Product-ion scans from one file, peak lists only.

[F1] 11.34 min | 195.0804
strong (>30%): 195.0805
medium (5-30%): 177.0699
weak (<5%): 69.0699 181.0646 178.0777 167.0855 57.0700 71.0856 165.0696 83.0855 152.0619 55.0544
